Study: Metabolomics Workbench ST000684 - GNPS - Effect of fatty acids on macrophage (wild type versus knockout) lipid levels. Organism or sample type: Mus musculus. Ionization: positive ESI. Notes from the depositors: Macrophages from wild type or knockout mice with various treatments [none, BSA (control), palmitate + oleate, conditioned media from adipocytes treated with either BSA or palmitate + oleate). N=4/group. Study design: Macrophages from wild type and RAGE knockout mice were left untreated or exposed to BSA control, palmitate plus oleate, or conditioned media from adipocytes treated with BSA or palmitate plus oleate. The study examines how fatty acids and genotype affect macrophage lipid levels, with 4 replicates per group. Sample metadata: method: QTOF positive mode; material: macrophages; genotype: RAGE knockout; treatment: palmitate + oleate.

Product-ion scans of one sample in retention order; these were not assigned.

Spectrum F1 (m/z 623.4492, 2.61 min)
data = [
    (89.0629, 2),
    (133.0830, 5),
    (177.1122, 2),
    (199.1233, 2),
    (313.3033, 3),
    (482.3508, 4),
    (494.3066, 3),
    (502.8210, 1),
    (563.2498, 4),
    (579.1460, 1),
    (605.4739, 1),
    (614.9353, 17),
    (615.4264, 2),
    (623.4516, 100)
]

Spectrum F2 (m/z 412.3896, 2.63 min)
data = [
    (59.0622, 39),
    (256.2670, 5),
    (327.2300, 7),
    (352.3373, 7),
    (352.3454, 8),
    (353.2640, 65),
    (376.3120, 16),
    (377.3431, 10),
    (395.2628, 12),
    (395.3096, 6),
    (395.3251, 13),
    (395.3509, 12),
    (395.3730, 9),
    (412.3911, 100)
]

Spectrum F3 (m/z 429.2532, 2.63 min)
data = [
    (295.1937, 88),
    (309.2020, 1),
    (369.2300, 12),
    (412.3343, 1),
    (429.2490, 100)
]

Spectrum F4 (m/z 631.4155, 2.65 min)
data = [
    (301.1394, 100),
    (301.2080, 1),
    (353.2648, 12),
    (511.2473, 2),
    (631.4181, 31)
]

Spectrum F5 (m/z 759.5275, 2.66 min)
data = [
    (295.1942, 20),
    (369.2256, 8),
    (387.2458, 6),
    (403.2071, 1),
    (403.2799, 8),
    (429.2521, 66),
    (429.3335, 1),
    (477.2401, 2),
    (607.4697, 3),
    (625.4471, 4),
    (625.4811, 4),
    (699.4985, 43),
    (742.4340, 2),
    (759.5260, 100)
]

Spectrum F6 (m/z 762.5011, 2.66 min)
data = [
    (295.1919, 4),
    (322.2061, 2),
    (369.2270, 2),
    (379.2902, 2),
    (406.1973, 2),
    (432.2276, 17),
    (432.2766, 3),
    (577.5187, 33),
    (634.4724, 3),
    (689.4537, 2),
    (702.4703, 2),
    (726.5125, 5),
    (744.5449, 2),
    (762.5068, 100)
]

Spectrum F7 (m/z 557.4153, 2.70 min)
data = [
    (89.0604, 3),
    (133.0879, 3),
    (177.1093, 3),
    (279.0919, 2),
    (309.1874, 2),
    (321.2064, 3),
    (379.2850, 2),
    (428.2618, 2),
    (497.1976, 2),
    (497.2196, 4),
    (499.2873, 3),
    (548.8978, 14),
    (549.4047, 3),
    (557.4199, 100)
]

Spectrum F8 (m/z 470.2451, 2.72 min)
data = [
    (113.0588, 8),
    (247.1350, 3),
    (309.2128, 9),
    (334.1751, 6),
    (336.1855, 100),
    (337.1831, 3),
    (339.2896, 11),
    (392.2157, 9),
    (410.2212, 79),
    (417.4005, 3),
    (435.3513, 6),
    (453.2390, 4),
    (453.3640, 6),
    (470.2447, 54)
]

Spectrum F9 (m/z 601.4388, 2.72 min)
data = [
    (89.0617, 4),
    (133.0858, 5),
    (221.1368, 2),
    (313.3059, 2),
    (353.2257, 2),
    (371.2303, 2),
    (416.2406, 3),
    (428.2679, 2),
    (527.1598, 2),
    (565.2096, 2),
    (583.2054, 3),
    (592.9212, 12),
    (593.4171, 4),
    (601.4472, 100)
]

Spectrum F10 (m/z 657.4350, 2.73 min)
data = [
    (301.1407, 100),
    (301.2018, 2),
    (327.2267, 2),
    (379.2822, 12),
    (537.2615, 2),
    (553.2383, 2),
    (657.4322, 19)
]

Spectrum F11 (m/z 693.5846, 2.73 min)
data = [
    (337.1701, 2),
    (337.2936, 27),
    (362.3041, 2),
    (363.3092, 100),
    (578.5200, 8),
    (633.3138, 1),
    (675.4505, 3),
    (676.3252, 3),
    (693.5817, 27)
]

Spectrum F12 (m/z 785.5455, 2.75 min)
data = [
    (295.1920, 6),
    (309.2776, 10),
    (310.2827, 9),
    (321.2099, 17),
    (363.3087, 6),
    (369.2324, 3),
    (395.2469, 9),
    (429.2962, 100),
    (429.4346, 8),
    (455.2682, 36),
    (633.4781, 10),
    (651.4777, 3),
    (725.5229, 18),
    (768.5543, 8)
]
